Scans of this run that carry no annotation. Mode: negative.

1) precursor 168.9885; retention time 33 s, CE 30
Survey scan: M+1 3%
125.0958, int 8
168.9886, int 1000

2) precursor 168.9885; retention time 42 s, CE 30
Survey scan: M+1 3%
134.8643, int 6
168.9886, int 1000

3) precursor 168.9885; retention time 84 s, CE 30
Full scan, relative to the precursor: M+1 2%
125.0959, int 6
168.9886, int 1000

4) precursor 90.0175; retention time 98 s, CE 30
55.0196, int 36
61.0193, int 69
90.0177, int 1000

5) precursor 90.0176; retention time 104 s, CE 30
61.0193, int 79
85.9825, int 17
90.0176, int 1000

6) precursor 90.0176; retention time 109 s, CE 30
65.0032, int 169
90.0175, int 1000

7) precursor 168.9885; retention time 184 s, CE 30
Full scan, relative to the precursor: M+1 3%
125.0961, int 13
168.9886, int 1000

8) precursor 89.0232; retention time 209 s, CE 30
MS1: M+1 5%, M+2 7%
50.0024, int 757
60.0161, int 962
61.0193, int 1000
64.0180, int 318
70.8793, int 88
73.0193, int 441

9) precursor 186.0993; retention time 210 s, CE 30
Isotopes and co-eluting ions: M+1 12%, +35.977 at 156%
59.0127, int 105
60.0190, int 519
61.0252, int 1000
72.0189, int 163
73.0252, int 235
74.0314, int 104
90.9319, int 40
91.0359, int 179
92.0420, int 156
93.0485, int 62
100.8902, int 32
104.0424, int 46
105.0481, int 86
106.0198, int 33
117.0484, int 72
124.0653, int 189
124.0757, int 127
125.0961, int 85
130.0303, int 35
137.9398, int 69

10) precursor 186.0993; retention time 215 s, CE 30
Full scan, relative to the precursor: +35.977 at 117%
59.0125, int 133
60.0189, int 520
61.0252, int 1000
72.0188, int 261
73.0252, int 317
74.0315, int 104
89.0532, int 63
91.0356, int 138
92.0419, int 118
93.0484, int 176
97.0249, int 47
104.0425, int 45
105.0485, int 96
115.0381, int 58
117.0485, int 109
119.9090, int 44
124.0651, int 245
124.0750, int 84
137.9394, int 61
182.1728, int 42

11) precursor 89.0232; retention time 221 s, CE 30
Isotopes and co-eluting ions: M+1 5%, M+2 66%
57.6906, int 30
59.0126, int 90
71.0127, int 52
89.0232, int 1000

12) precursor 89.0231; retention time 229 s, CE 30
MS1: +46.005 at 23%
52.8984, int 34
55.0630, int 35
59.0126, int 57
67.0907, int 45
71.0124, int 46
74.9807, int 32
89.0232, int 1000

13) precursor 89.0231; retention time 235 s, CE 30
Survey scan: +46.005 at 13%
59.0127, int 82
59.6512, int 38
71.0128, int 42
73.7306, int 33
89.0232, int 1000

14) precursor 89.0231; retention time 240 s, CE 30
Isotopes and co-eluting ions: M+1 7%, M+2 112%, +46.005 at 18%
54.4546, int 35
59.0126, int 57
64.1533, int 37
77.1061, int 37
89.0232, int 1000

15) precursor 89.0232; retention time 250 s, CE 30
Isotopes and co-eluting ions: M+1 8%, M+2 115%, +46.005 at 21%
50.2712, int 52
51.5685, int 51
56.8311, int 45
59.0126, int 120
63.6022, int 46
68.5999, int 43
89.0231, int 1000

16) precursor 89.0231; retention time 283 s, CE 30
59.0126, int 122
60.9919, int 414
71.0126, int 70
89.0231, int 1000

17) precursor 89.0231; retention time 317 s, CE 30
50.5818, int 63
60.9918, int 162
78.2935, int 70
84.5559, int 66
89.0231, int 1000

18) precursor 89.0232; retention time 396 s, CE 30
50.5510, int 95
59.0125, int 179
60.9919, int 139
71.8318, int 85
80.7386, int 86
89.0231, int 1000

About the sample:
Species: Homo sapiens
MS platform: Thermo Q Exactive Plus Orbitrap
Preparation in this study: Cells quenched on dry ice with acidified ACN/MeOH/water plus 15N5-ADP; HILIC amide column, Q Exactive Plus, negative mode, full MS 60-900 m/z with data-dependent MS2.
This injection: material: cell culture medium; method: HILIC amide, negative mode, 1,2-13C-glucose labelling; strain: A549; genotype: doxycycline-inducible NRF2 knockdown (shNRF2); time: start of labelling
Title: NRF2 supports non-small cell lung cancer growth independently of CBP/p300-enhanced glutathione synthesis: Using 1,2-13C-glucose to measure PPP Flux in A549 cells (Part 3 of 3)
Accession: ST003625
